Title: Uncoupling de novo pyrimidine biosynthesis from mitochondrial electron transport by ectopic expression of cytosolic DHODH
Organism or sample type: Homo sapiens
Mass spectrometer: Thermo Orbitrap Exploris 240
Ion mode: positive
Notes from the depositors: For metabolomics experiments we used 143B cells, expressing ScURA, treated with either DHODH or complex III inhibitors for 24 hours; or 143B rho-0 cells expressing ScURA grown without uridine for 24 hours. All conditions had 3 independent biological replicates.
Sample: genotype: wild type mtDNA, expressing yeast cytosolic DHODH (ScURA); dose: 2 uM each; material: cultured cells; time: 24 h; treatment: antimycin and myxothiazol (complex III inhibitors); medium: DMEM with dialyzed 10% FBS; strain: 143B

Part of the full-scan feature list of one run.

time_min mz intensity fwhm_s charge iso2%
1.13 122.050 3.3e5 12 - -
1.13 792.591 2.6e5 13 - -
1.13 512.196 2.2e5 6 - -
1.13 673.528 2.2e5 14 - -
1.13 538.145 2.1e5 11 - -
1.13 672.448 2.1e5 6 - -
1.13 748.549 2.0e5 12 - -
1.13 97.821 2.0e5 11 - -
1.13 766.575 2.0e5 8 - -
1.13 726.506 1.5e5 17 - -
1.13 532.385 1.5e5 6 - -
1.13 724.528 1.4e5 7 - -
1.13 684.203 1.4e5 14 - -
1.13 184.073 1.4e5 13 - -
1.13 795.573 1.3e5 8 - -
1.13 592.541 1.2e5 6 - -
1.13 78.280 1.2e5 10 - -
1.14 718.575 5.3e5 13 1 -
1.14 442.162 4.8e5 9 - -
1.14 436.343 4.4e5 12 1 -
1.14 391.268 3.8e5 8 - -
1.14 460.172 2.7e5 17 - -
1.14 676.455 2.6e5 7 - -
1.14 744.590 2.6e5 12 - -
1.14 836.616 2.4e5 9 - -
1.14 702.507 2.3e5 9 - -
1.14 689.560 2.2e5 9 - -
1.14 716.523 1.7e5 11 - -
1.14 790.538 1.7e5 6 - -
1.14 700.489 1.6e5 8 - -
1.14 408.369 1.5e5 15 - -
1.14 502.374 1.4e5 10 - -
1.14 750.565 1.3e5 11 - -
1.14 392.279 1.3e5 6 - -
1.14 740.522 1.2e5 12 - -
1.14 87.400 1.2e5 7 - -
1.14 836.544 1.1e5 9 - -
1.16 754.538 8.6e5 14 - -
1.16 680.480 8.2e5 11 - -
1.16 610.184 5.6e5 11 1 39
1.16 520.194 5.2e5 16 1 -
1.16 854.571 3.0e5 10 1 -
1.16 536.166 2.3e5 12 - -
1.16 856.585 2.1e5 6 - -
1.16 414.270 2.1e5 10 - -
1.16 166.107 1.8e5 15 - -
1.16 472.226 1.8e5 12 - -
1.16 799.591 1.6e5 5 - -
1.16 748.577 1.1e5 7 - -
1.18 471.177 4.5e5 12 - -
1.18 663.454 3.6e5 14 - -
1.18 766.539 2.8e5 10 1 -
1.18 487.192 2.6e5 13 - -
1.18 773.589 2.3e5 13 - -
1.18 378.207 2.2e5 19 - -
1.18 558.320 2.0e5 19 - -
1.18 546.257 2.0e5 15 - -
1.18 196.118 1.7e5 16 - -
1.18 370.295 1.7e5 11 - -
1.18 394.352 1.6e5 7 - -
1.18 391.342 1.5e5 8 - -
1.18 536.189 1.5e5 11 - -
1.18 493.209 1.1e5 4 - -
1.18 89.843 1.1e5 7 - -
1.19 343.169 5.5e5 20 - -
1.19 475.191 5.1e5 19 - -
1.19 470.347 4.9e5 17 1 -
1.19 794.606 3.5e5 8 1 -
1.19 226.928 2.7e5 7 - -
1.19 805.853 2.4e5 8 - -
1.19 383.218 2.4e5 22 - -
1.19 746.606 2.4e5 9 - -
1.19 556.304 2.3e5 19 - -
1.19 506.194 2.3e5 14 - -
1.19 502.183 2.2e5 22 - -
1.19 417.336 2.2e5 15 - -
1.19 770.569 2.1e5 12 - -
1.19 81.507 1.8e5 10 - -
1.19 794.569 1.5e5 7 - -
1.19 432.178 1.5e5 11 - -
1.19 424.363 1.3e5 9 - -
1.21 554.288 2.2e5 23 - -
1.21 336.311 1.6e5 21 - -
1.21 622.408 1.6e5 12 - -
1.21 796.585 1.5e5 11 - -
1.21 388.254 1.1e5 9 - -
1.22 400.244 3.8e5 11 - -
1.22 297.243 2.9e5 21 - -
1.22 278.211 2.1e5 22 - -
1.22 551.354 1.5e5 17 - -
1.22 178.123 1.3e5 9 - -
1.22 365.207 1.2e5 19 - -
1.22 281.248 9.2e4 5 - -
1.24 879.883 5.2e5 6 - -
1.24 359.164 3.9e5 13 - -
1.24 280.162 3.3e5 20 - -
1.24 488.247 2.8e5 18 - -
1.24 394.290 2.8e5 13 - -
1.24 350.290 2.1e5 34 - -
1.24 531.291 2.0e5 20 - -
1.24 297.164 1.7e5 13 - -
1.24 328.321 1.5e5 20 - -
1.24 352.321 1.5e5 21 - -
1.24 339.289 1.4e5 16 - -
1.24 806.253 1.4e5 7 - -
1.24 179.091 1.2e5 4 - -
1.25 293.175 4.0e5 18 - -
1.25 267.172 3.5e5 18 - -
1.25 880.285 2.7e5 7 - -
1.25 879.683 2.7e5 7 - -
1.25 806.053 2.6e5 7 - -
1.25 299.258 2.4e5 19 - -
1.25 486.306 2.1e5 15 - -
1.25 400.306 1.9e5 15 - -
1.25 411.156 1.7e5 15 - -
1.25 570.356 1.7e5 6 - -
1.25 488.153 1.6e5 10 - -
1.25 484.328 1.5e5 9 - -
1.25 387.169 9.9e4 5 - -
1.27 328.212 5.9e5 11 1 -
1.27 393.286 5.9e5 19 - -
1.27 398.262 2.9e5 13 - -
1.27 880.084 2.9e5 9 - -
1.27 271.227 2.5e5 20 - -
1.27 247.227 2.2e5 91 - -
1.27 392.186 2.1e5 9 - -
1.27 496.304 2.0e5 20 - -
1.27 448.136 1.6e5 15 - -
1.27 330.157 1.4e5 16 - -
1.27 550.387 1.4e5 9 - -
1.27 510.355 1.3e5 20 - -
1.27 100.077 9.7e4 15 - -
1.28 524.335 5.2e5 16 - -
1.28 550.351 4.5e5 17 - -
1.28 430.280 3.9e5 16 - -
1.28 524.299 3.4e5 20 - -
1.28 733.237 3.1e5 7 - -
1.28 269.247 2.1e5 26 - -
1.28 325.159 1.9e5 24 - -
1.28 265.180 1.9e5 18 - -
1.28 295.227 1.9e5 20 - -
1.28 342.264 1.5e5 18 - -
1.28 434.254 1.5e5 9 - -
1.28 414.257 1.3e5 11 - -
1.30 508.376 4.2e5 20 1 -
1.30 246.152 4.0e5 9 - -
1.30 508.304 2.9e5 21 - -
1.30 733.404 2.4e5 6 - -
1.30 376.191 2.3e5 22 - -
1.30 350.327 2.2e5 19 - -
1.30 404.264 2.0e5 12 - -
1.30 270.279 1.7e5 24 - -
1.30 225.196 1.5e5 6 - -
1.30 396.246 1.2e5 14 - -
1.32 277.180 8.9e5 18 1 -
1.32 432.238 7.4e5 19 - -
1.32 312.217 4.4e5 12 - -
1.32 323.185 2.8e5 22 - -
1.32 279.232 2.6e5 18 - -
1.32 404.189 2.6e5 15 - -
1.32 327.174 2.4e5 24 - -
1.32 345.185 2.1e5 27 - -
1.32 572.334 2.0e5 21 - -
1.32 325.201 1.9e5 10 - -
1.32 237.112 1.9e5 16 - -
1.32 488.160 1.9e5 12 - -
1.32 221.096 1.8e5 11 - -
1.32 285.206 1.6e5 18 - -
1.32 316.212 1.5e5 16 - -
1.32 191.179 1.4e5 10 - -
1.32 411.238 1.3e5 7 - -
1.32 233.190 1.2e5 14 - -
1.32 464.314 9.9e4 5 - -
1.32 528.309 9.8e4 6 - -
1.33 524.372 1.1e6 22 1 -
1.33 315.174 1.0e6 28 1 -
1.33 294.243 8.9e5 19 - -
1.33 259.169 8.8e5 18 1 -
1.33 221.117 8.5e5 20 1 -
1.33 282.279 7.0e5 21 - -
1.33 259.190 6.6e5 17 - -
1.33 311.180 6.3e5 30 - -
1.33 369.170 6.1e5 17 - -
1.33 255.159 5.6e5 10 - -
1.33 343.133 5.4e5 19 - -
1.33 295.191 5.1e5 14 1 -
1.33 316.285 4.8e5 17 - -
1.33 413.253 4.2e5 17 - -
1.33 342.199 3.9e5 19 - -
1.33 436.355 3.4e5 19 - -
1.33 269.211 2.9e5 21 - -
1.33 386.254 2.8e5 15 - -
1.33 281.175 2.8e5 14 - -
1.33 207.117 2.6e5 20 - -
1.33 313.159 2.3e5 22 - -
1.33 262.144 2.2e5 24 - -
1.33 376.260 2.2e5 24 - -
1.33 520.340 2.1e5 17 - -
1.33 209.190 2.1e5 13 - -
1.33 454.293 2.1e5 19 - -
